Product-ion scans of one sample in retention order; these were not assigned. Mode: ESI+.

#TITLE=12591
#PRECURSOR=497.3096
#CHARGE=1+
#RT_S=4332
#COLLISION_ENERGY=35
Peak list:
159.1003(75)
199.1073(61)
243.2805(81)
261.3225(135)
303.2441(83)
315.3240(65)
317.3922(81)
327.3364(76)
333.2962(86)
335.2562(999)
341.3146(74)
345.2390(96)
351.3750(164)
369.3676(210)
387.2829(105)
443.3901(374)
461.3043(282)
479.2726(401)
END

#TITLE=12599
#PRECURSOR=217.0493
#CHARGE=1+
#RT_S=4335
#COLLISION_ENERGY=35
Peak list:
172.9772(135)
201.9931(999)
END

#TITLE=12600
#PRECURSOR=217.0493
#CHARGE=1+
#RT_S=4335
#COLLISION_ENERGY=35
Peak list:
172.9766(115)
174.0628(139)
201.9762(813)
203.0088(999)
END

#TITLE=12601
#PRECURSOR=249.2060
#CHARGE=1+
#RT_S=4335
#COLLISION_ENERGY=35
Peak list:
100.9376(158)
115.0893(361)
116.8989(483)
132.8372(75)
158.9539(71)
172.9355(999)
175.0540(297)
193.0900(44)
230.9126(225)
234.0569(166)
END

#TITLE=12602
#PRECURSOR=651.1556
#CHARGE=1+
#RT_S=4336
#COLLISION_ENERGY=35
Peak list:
271.0372(999)
433.0104(57)
519.1839(668)
565.0887(62)
END

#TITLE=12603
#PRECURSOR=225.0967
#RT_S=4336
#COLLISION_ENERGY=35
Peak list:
100.1154(79)
142.9147(64)
146.9204(51)
150.8455(59)
155.1655(97)
163.0296(97)
165.0629(89)
168.9796(51)
179.2047(175)
183.0057(160)
183.9114(168)
189.1192(133)
195.9829(87)
196.9651(157)
207.0840(999)
208.0266(121)
209.0848(195)
210.1034(59)
END

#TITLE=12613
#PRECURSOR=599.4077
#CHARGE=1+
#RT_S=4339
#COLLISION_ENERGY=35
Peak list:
209.1935(42)
221.1756(146)
281.2832(60)
299.2116(50)
359.3128(49)
377.2294(42)
391.3112(46)
441.4078(71)
489.4952(45)
493.4083(41)
507.3042(999)
563.4880(100)
581.5001(505)
END

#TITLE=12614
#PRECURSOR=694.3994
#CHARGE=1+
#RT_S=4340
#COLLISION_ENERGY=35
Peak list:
261.2952(123)
270.7806(157)
272.0450(140)
335.3670(133)
453.3172(282)
476.2773(108)
481.1888(119)
497.0912(633)
514.4064(114)
518.2850(123)
526.0915(127)
587.6452(154)
650.8405(303)
658.2160(487)
659.4250(452)
668.3514(143)
675.8322(171)
676.5292(999)
END

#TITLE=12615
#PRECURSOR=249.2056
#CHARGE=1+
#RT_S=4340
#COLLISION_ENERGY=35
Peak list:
100.9746(164)
114.9218(456)
116.9116(479)
132.9579(70)
158.9482(81)
172.9156(999)
174.9496(423)
193.1159(66)
231.0397(227)
233.9472(140)
END

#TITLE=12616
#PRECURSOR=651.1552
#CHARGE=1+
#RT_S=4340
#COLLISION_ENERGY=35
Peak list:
271.0583(999)
433.0450(41)
519.1088(683)
564.9785(65)
END

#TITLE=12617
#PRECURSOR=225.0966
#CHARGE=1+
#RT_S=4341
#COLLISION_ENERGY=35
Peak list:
104.8680(158)
110.9373(59)
123.0754(52)
127.0118(66)
143.0090(50)
147.0591(85)
165.0329(119)
169.1077(119)
179.0976(132)
183.1162(268)
183.9642(157)
189.1116(174)
195.0033(55)
197.2034(183)
207.0522(999)
208.0547(45)
209.0686(161)
210.1153(58)
END

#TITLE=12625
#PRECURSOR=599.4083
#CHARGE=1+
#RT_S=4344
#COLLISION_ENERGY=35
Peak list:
207.1066(43)
221.0374(123)
364.3207(50)
377.4343(46)
391.2696(45)
441.3085(44)
493.4781(47)
507.3486(999)
563.3917(76)
581.3678(469)
END

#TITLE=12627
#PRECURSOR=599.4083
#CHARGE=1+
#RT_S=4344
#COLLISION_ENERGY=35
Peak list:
202.8714(42)
207.0738(44)
221.0303(112)
222.1380(81)
281.2736(40)
365.2608(49)
378.3236(50)
392.2971(55)
442.3669(69)
490.4573(47)
494.4258(53)
507.4056(271)
508.4149(999)
526.3782(46)
563.7994(61)
564.5434(141)
581.6729(145)
582.4186(795)
END

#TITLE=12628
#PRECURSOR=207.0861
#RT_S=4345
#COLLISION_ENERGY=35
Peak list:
68.9075(45)
88.9728(95)
111.0512(78)
128.9486(193)
133.0098(256)
145.0473(118)
146.9240(203)
151.0908(471)
175.1323(191)
176.0647(999)
177.1221(192)
179.0160(122)
189.0038(835)
192.0783(148)
END

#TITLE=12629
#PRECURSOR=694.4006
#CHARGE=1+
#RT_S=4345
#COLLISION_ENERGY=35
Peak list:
261.1866(166)
272.9737(92)
335.1111(171)
375.1009(155)
461.4042(243)
481.2095(117)
485.2607(125)
497.1456(179)
512.2484(143)
532.3122(212)
557.6846(151)
560.7244(427)
602.8406(112)
635.3865(144)
658.2605(118)
659.3812(334)
676.1918(999)
686.0040(85)
END

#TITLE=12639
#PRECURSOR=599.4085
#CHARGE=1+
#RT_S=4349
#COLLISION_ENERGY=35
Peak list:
221.2379(168)
281.1943(50)
359.2214(46)
364.3518(58)
377.3542(59)
441.3994(67)
493.4227(56)
507.4636(999)
563.4439(91)
581.4191(443)
END

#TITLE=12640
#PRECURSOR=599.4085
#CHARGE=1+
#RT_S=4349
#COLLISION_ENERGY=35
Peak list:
221.1182(137)
222.1188(49)
365.3637(76)
378.3414(72)
392.4326(44)
442.3320(102)
490.4332(54)
507.5219(345)
508.3799(942)
526.4580(65)
564.4988(185)
582.3991(999)
END

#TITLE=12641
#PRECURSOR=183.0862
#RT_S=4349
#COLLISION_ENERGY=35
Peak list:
128.9942(106)
147.0393(637)
164.9379(999)
END

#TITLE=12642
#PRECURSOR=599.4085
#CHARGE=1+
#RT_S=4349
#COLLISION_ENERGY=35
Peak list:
221.0897(77)
222.1406(102)
223.2709(46)
238.1706(49)
271.2033(42)
365.3224(41)
366.3507(51)
379.4418(45)
443.4865(42)
508.3563(378)
509.4219(999)
565.5179(146)
583.4031(675)
END

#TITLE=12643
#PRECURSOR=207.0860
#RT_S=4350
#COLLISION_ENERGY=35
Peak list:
89.0273(46)
128.8847(116)
133.0526(96)
145.0887(70)
146.8658(113)
151.0616(221)
175.0109(170)
175.9958(999)
177.0263(155)
179.1099(95)
189.0076(394)
192.0504(164)
END

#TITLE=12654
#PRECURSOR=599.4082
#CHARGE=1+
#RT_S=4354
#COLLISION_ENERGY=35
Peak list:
221.1473(115)
222.1030(61)
365.3274(52)
378.3230(72)
442.4980(69)
490.3516(52)
494.3519(47)
507.5568(318)
508.3741(999)
564.4856(130)
581.7097(122)
582.4050(933)
END

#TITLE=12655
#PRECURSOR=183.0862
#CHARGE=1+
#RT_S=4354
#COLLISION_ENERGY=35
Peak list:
128.9821(103)
146.9753(639)
164.9132(999)
END

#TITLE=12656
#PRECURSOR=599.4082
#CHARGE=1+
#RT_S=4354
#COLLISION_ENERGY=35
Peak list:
208.1272(45)
210.0176(50)
221.0798(56)
222.2121(88)
281.3068(41)
282.2924(43)
283.2032(43)
366.3499(41)
378.3247(48)
379.2688(49)
442.3539(83)
443.2854(69)
490.4689(40)
508.2169(412)
509.3760(999)
565.4738(134)
583.4694(691)
END

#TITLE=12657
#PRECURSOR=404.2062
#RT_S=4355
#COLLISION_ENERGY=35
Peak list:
341.2901(90)
386.1940(180)
387.0223(999)
395.0723(41)
END

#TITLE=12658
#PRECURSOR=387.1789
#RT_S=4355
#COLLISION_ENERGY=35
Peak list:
118.9710(496)
126.9393(423)
145.0322(225)
203.1401(95)
223.1714(133)
232.9713(300)
237.1308(121)
245.1204(211)
255.1639(114)
263.0128(798)
265.0133(402)
281.1288(999)
299.2480(104)
314.3430(199)
340.3517(774)
341.3553(252)
368.3329(321)
369.3388(559)
END

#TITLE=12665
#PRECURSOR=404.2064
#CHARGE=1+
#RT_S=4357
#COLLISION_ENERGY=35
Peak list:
387.1573(999)
END

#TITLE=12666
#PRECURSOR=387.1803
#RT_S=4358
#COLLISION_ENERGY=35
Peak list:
119.0660(442)
126.9354(384)
137.0680(127)
145.1386(125)
222.9883(42)
233.0151(259)
245.1115(136)
263.1023(585)
265.1158(295)
281.0489(999)
340.3996(170)
368.2566(112)
369.2768(242)
370.3532(44)
END

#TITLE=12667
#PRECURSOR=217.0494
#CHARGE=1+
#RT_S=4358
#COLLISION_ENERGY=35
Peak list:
172.9672(129)
201.9970(999)
END

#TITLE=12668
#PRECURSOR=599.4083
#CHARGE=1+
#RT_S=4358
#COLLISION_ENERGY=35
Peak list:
221.1996(102)
222.1994(79)
275.2361(52)
366.4243(42)
392.0771(40)
442.3624(72)
443.4506(59)
491.4897(72)
507.4757(88)
508.3506(315)
509.3568(999)
565.4673(123)
582.8044(103)
583.4364(772)
END

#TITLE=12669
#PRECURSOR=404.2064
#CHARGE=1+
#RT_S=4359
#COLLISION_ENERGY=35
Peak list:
369.3460(66)
387.4385(454)
388.1223(999)
END

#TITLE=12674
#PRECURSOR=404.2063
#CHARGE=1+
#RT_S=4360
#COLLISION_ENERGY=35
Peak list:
387.1538(999)
END

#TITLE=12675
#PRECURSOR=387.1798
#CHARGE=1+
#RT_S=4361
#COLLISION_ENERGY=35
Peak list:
119.0069(371)
126.9267(338)
137.0074(137)
144.9451(102)
173.1351(47)
203.1055(42)
214.8116(52)
223.1165(73)
233.0022(179)
245.1312(133)
255.0876(51)
262.9920(699)
265.1276(327)
281.1262(999)
369.2989(175)
END

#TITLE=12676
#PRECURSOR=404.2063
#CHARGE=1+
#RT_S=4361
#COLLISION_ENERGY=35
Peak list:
347.1702(54)
387.3017(305)
388.1533(999)
END

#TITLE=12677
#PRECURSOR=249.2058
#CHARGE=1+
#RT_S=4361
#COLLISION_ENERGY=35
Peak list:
114.9208(246)
116.9019(127)
172.9788(999)
174.9495(83)
231.0158(79)
END

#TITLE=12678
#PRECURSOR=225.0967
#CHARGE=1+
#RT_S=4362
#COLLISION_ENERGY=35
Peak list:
105.0434(63)
108.9902(52)
123.0020(57)
147.0346(72)
151.1344(47)
165.0855(97)
169.0994(104)
179.0108(139)
183.0135(240)
183.9509(224)
189.0451(179)
195.1256(51)
197.1776(121)
207.0314(999)
209.0015(161)
209.9413(108)
END

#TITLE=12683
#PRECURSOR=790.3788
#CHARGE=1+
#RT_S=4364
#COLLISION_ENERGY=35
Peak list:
268.9836(323)
271.2684(229)
288.2979(165)
309.0910(636)
386.7961(185)
394.2593(186)
404.1398(174)
533.0947(324)
558.5618(365)
638.5377(165)
656.3788(324)
661.4904(565)
670.1500(197)
673.4240(325)
694.1492(555)
743.9697(282)
746.3999(216)
772.0224(999)
END

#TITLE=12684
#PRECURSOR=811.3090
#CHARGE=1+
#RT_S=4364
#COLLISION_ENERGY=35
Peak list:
257.0017(430)
340.9545(253)
425.2187(407)
431.2717(528)
519.1505(276)
525.3413(376)
604.5547(265)
648.0370(266)
653.9577(277)
656.3805(389)
662.9734(340)
699.7938(320)
754.7310(599)
767.3449(290)
775.1053(327)
778.4659(315)
779.5513(416)
793.2869(999)
END

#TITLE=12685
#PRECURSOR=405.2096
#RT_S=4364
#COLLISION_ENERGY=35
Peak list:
269.0004(53)
377.1775(46)
386.3523(66)
387.1679(234)
388.0303(999)
391.2589(41)
END

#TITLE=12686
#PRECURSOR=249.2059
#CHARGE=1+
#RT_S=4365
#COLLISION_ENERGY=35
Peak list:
114.9628(204)
116.9688(103)
172.9524(999)
174.9100(53)
231.0291(72)
END

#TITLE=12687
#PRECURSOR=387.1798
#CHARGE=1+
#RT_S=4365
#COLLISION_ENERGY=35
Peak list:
119.0229(250)
120.0079(117)
126.9635(497)
128.0506(190)
137.1484(174)
144.9659(220)
224.1920(130)
232.9887(196)
244.9015(178)
246.2147(160)
262.9840(340)
263.9823(833)
265.1033(196)
266.0974(329)
281.0440(614)
282.1412(999)
370.3200(284)
371.2775(148)
END

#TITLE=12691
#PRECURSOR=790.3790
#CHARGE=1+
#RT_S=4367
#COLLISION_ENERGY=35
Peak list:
319.8870(147)
341.8442(175)
469.4857(166)
495.2380(175)
532.2084(448)
547.2790(213)
556.1774(147)
558.7057(203)
576.3278(531)
613.2802(193)
627.1273(685)
628.3489(764)
655.9969(175)
692.6003(147)
746.4763(251)
755.0815(147)
757.1636(216)
772.1813(999)
END

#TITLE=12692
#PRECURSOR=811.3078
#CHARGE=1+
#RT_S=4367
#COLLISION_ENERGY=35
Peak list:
337.4090(126)
381.3247(180)
425.0466(202)
568.2693(155)
571.2532(241)
579.6099(149)
600.2994(142)
611.7180(132)
619.1461(114)
621.3846(165)
649.4256(262)
653.7678(189)
681.2139(114)
755.1193(198)
767.3943(114)
778.0317(115)
792.3968(999)
793.1339(159)
END

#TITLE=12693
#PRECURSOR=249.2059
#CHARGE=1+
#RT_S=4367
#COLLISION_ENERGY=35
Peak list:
114.8941(244)
116.9514(97)
173.0613(999)
174.8988(51)
END

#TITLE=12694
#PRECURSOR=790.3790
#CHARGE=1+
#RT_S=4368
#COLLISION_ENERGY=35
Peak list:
222.2113(264)
275.1265(356)
353.2861(320)
391.1956(281)
395.1185(408)
463.2255(470)
481.4619(265)
489.5500(430)
543.5927(430)
609.5141(468)
644.3795(609)
655.2165(480)
659.5925(661)
668.5874(449)
738.2223(549)
745.5751(999)
773.6098(906)
774.7576(302)
END

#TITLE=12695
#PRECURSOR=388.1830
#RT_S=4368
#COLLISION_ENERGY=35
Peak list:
118.9269(243)
120.0137(159)
126.9800(440)
127.9277(85)
144.9796(125)
204.0708(130)
232.9194(180)
234.1442(121)
245.0285(111)
246.1535(218)
263.0044(368)
264.0650(406)
265.0858(139)
266.1351(210)
281.0037(393)
282.1453(999)
317.3907(79)
370.3056(213)
END

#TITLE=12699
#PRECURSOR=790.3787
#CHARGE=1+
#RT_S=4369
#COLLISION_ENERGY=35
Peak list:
341.2882(975)
391.3950(361)
419.3232(354)
446.3776(390)
520.2569(728)
529.5369(978)
602.2570(354)
614.4257(556)
627.9717(489)
628.6277(421)
638.3559(336)
643.7996(441)
653.6435(398)
699.5093(667)
703.6047(410)
715.1002(465)
771.6515(999)
772.3514(899)
END

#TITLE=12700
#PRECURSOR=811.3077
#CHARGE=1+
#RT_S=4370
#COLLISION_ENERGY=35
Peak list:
280.2188(205)
365.0972(206)
425.2900(717)
498.9445(229)
521.1497(302)
533.3893(160)
583.2638(251)
620.3860(308)
644.2178(262)
648.3357(302)
649.5322(236)
652.4498(368)
664.8737(262)
681.2486(398)
682.8058(274)
765.2924(372)
771.0755(999)
792.2162(417)
END

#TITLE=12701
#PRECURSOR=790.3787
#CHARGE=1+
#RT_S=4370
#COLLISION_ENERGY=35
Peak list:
255.0562(362)
464.9269(593)
494.1962(467)
505.0570(433)
517.7123(415)
543.3981(596)
558.7117(397)
578.6019(999)
588.3306(578)
615.4118(342)
628.9013(825)
637.0402(377)
653.5735(347)
657.3278(384)
672.9478(588)
692.3140(751)
693.1661(551)
773.3488(779)
END

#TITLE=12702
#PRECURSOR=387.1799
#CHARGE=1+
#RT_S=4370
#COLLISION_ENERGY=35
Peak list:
118.9449(336)
119.9558(160)
126.9518(608)
128.0543(169)
144.8788(164)
233.0136(259)
234.0621(222)
245.2680(132)
246.1681(91)
262.8821(473)
264.0336(491)
265.1296(95)
266.1088(151)
281.0458(737)
282.0997(999)
325.6522(83)
370.1353(298)
371.0071(139)
END

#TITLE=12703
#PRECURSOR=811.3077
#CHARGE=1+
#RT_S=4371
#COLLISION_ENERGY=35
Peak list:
308.3540(65)
444.3496(67)
483.4664(155)
485.4220(86)
519.4393(269)
521.1227(158)
562.2081(77)
578.3011(91)
592.4598(69)
649.3893(100)
650.4099(132)
664.9030(525)
665.5136(613)
683.4158(199)
719.4680(163)
751.1078(62)
794.1926(999)
795.6528(115)
END

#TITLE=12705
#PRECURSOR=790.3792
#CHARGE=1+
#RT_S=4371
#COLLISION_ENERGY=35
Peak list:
313.1907(137)
343.0939(312)
411.2168(194)
507.3896(237)
585.0319(999)
611.3735(180)
627.4443(466)
629.5931(396)
633.5775(244)
669.4236(195)
685.4212(482)
703.7357(310)
717.4509(79)
725.2745(467)
733.6166(192)
756.4969(137)
759.4168(503)
773.3052(922)
END

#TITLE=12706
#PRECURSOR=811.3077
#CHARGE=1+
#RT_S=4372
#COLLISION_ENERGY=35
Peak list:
293.2685(114)
425.3894(84)
444.0661(78)
485.0627(80)
519.3553(187)
541.2928(66)
562.2151(59)
632.1905(118)
650.4249(110)
660.2635(91)
665.3102(903)
683.4078(641)
691.1151(87)
711.0656(112)
719.4397(176)
737.2802(225)
767.9180(62)
794.3263(999)
END

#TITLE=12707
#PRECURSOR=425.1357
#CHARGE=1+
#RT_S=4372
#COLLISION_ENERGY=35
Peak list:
181.0276(363)
208.0931(203)
234.9677(322)
263.2073(206)
290.1488(312)
296.0913(476)
303.1897(304)
309.2034(221)
311.1358(232)
326.2242(221)
333.0818(198)
351.1150(226)
352.0750(246)
352.9782(206)
366.3551(218)
405.6719(327)
406.2854(999)
406.9847(731)
END

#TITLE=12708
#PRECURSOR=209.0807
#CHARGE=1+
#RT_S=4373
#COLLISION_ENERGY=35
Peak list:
103.0403(52)
149.1463(123)
150.9651(999)
153.0504(970)
163.1578(91)
165.0507(97)
167.1085(100)
167.9838(50)
175.8835(70)
177.0873(363)
177.9327(144)
180.1190(116)
181.1169(175)
189.8619(81)
191.0889(423)
192.0994(54)
193.0475(87)
194.0548(102)
END

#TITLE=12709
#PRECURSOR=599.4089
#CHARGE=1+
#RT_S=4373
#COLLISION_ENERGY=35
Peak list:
209.0677(46)
221.1732(190)
281.2029(60)
377.1309(65)
441.3478(45)
489.3047(59)
507.3578(999)
563.4399(87)
581.3486(503)
END

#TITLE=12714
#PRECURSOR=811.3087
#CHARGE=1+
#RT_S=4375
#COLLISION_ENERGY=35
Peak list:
283.1597(67)
326.9631(138)
349.2115(64)
425.1140(95)
437.3932(73)
453.1683(59)
460.2436(159)
501.2619(123)
519.2700(214)
580.0875(57)
650.3498(200)
665.3717(999)
680.4017(85)
683.3207(784)
708.7776(84)
719.4307(245)
737.2557(80)
794.4198(665)
END

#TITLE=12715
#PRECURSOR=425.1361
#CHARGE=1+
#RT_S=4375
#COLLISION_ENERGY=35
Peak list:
237.1691(79)
255.2458(99)
262.8324(70)
269.1020(149)
290.1287(215)
293.1068(101)
296.9639(66)
325.2625(75)
351.1703(95)
365.2919(151)
366.3762(159)
367.1593(260)
379.2727(85)
388.1508(132)
389.3873(70)
406.3715(999)
407.2169(462)
415.1580(73)
END

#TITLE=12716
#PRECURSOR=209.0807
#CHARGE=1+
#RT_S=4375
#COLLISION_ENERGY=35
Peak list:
103.0687(73)
133.0834(44)
145.0495(46)
150.9931(999)
152.1123(46)
153.0152(778)
162.9515(82)
167.1451(67)
177.1265(115)
179.0831(41)
180.0536(52)
180.9942(69)
191.1668(264)
END

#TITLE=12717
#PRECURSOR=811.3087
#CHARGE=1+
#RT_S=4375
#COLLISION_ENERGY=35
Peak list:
382.9628(122)
489.4687(98)
519.2604(204)
520.3392(93)
536.6617(125)
545.4604(173)
596.3150(87)
648.2392(92)
650.6444(199)
665.3956(138)
666.3574(511)
683.3134(432)
684.2982(398)
720.4976(268)
751.1907(117)
777.8243(88)
794.3490(164)
795.3075(999)
END

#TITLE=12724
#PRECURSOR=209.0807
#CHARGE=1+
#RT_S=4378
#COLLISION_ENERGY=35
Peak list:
134.9561(51)
148.8446(111)
150.9260(999)
153.0209(970)
176.8388(210)
181.0014(81)
190.9872(492)
194.2051(126)
END

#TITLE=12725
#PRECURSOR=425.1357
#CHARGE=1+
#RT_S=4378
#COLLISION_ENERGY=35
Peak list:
128.9641(179)
195.2070(206)
197.0888(248)
209.0937(167)
279.1363(220)
290.1639(624)
293.0852(395)
296.8119(168)
322.9621(594)
344.3203(167)
351.1872(182)
365.3655(589)
379.1476(744)
381.2777(315)
382.3212(170)
383.3839(356)
406.2811(999)
407.2586(586)
END

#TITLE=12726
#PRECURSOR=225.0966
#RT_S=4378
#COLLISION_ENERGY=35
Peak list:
104.9388(233)
131.0901(46)
139.1149(83)
140.9725(50)
147.0656(190)
149.0873(69)
162.9547(84)
165.1121(101)
169.0876(157)
178.9552(190)
182.9969(235)
183.9540(658)
189.0849(281)
197.0875(150)
207.0785(999)
207.9994(55)
209.0510(186)
210.2337(87)
END

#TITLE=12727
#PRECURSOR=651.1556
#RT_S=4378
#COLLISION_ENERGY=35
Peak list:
271.0466(999)
432.9959(56)
475.1226(41)
519.1475(640)
565.1273(47)
END

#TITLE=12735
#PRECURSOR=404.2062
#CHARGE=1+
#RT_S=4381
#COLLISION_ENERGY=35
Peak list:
387.0863(999)
END

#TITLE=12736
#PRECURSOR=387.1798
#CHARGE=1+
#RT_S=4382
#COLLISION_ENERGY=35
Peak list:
118.9263(294)
126.8940(416)
137.0220(113)
144.9251(128)
203.1344(43)
223.1261(45)
232.9687(176)
245.0405(132)
262.9905(591)
265.0385(231)
281.0796(999)
369.1833(121)
END

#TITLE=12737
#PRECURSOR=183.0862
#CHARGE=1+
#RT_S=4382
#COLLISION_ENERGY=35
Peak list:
68.9694(41)
128.9178(111)
146.9507(610)
164.9810(999)
END

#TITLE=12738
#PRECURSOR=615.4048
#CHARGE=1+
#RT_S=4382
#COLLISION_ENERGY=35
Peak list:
221.1237(155)
287.1633(47)
389.3501(73)
411.2791(58)
457.3415(48)
505.4105(116)
509.4501(88)
523.3344(999)
541.3734(55)
557.4691(85)
579.4692(95)
597.4789(766)
END

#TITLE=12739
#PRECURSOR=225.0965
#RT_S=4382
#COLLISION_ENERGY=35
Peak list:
105.0340(114)
114.9743(57)
123.0472(56)
133.1505(93)
147.0934(177)
151.1663(71)
161.1076(50)
165.0298(154)
169.1002(97)
178.9044(175)
183.1505(327)
184.0440(464)
189.2043(97)
197.0342(101)
207.0715(999)
208.2586(130)
209.0874(203)
210.1181(101)
END

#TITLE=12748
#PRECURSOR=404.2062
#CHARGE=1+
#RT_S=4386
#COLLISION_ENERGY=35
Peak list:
386.2238(116)
387.1260(999)
END

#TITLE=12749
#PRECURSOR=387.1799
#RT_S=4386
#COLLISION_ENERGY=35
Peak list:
118.9480(321)
126.9727(405)
137.0882(81)
144.9476(135)
203.0773(54)
223.1435(55)
233.0459(127)
245.1006(148)
262.9997(631)
265.0869(274)
281.0484(999)
369.1637(156)
END

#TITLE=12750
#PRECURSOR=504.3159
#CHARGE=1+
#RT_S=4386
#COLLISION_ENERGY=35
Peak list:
254.2758(50)
272.1780(48)
301.1650(44)
307.2426(87)
325.1447(646)
373.2398(92)
462.5537(61)
469.2272(999)
485.2562(176)
486.3641(582)
487.2515(71)
END

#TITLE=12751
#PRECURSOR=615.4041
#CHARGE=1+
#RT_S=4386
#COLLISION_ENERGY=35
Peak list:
221.1140(114)
287.1406(49)
363.2500(41)
389.2587(90)
417.2296(44)
429.4484(52)
505.5340(78)
509.2799(57)
523.4211(999)
541.3168(52)
557.4009(77)
579.5140(83)
597.4176(648)
END

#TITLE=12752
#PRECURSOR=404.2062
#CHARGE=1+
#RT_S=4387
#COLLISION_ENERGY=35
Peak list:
370.2409(41)
375.0447(61)
387.4632(671)
388.2549(999)
END

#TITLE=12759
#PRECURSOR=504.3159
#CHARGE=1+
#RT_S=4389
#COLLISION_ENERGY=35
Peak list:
233.0891(109)
307.3091(68)
325.1827(390)
331.0551(40)
446.2476(47)
446.9738(64)
451.3044(68)
469.2945(999)
473.0547(42)
485.9638(260)
487.2305(112)
END

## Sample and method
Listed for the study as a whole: Petroselinum crispum, blank sample
Mass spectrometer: LTQ-FT (Thermo Fisher Scientific)
Run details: organism: Petroselinum crispum; treatment: greenhouse grown; cultivar: Paramount
Title: LC-MS analysis of parsley
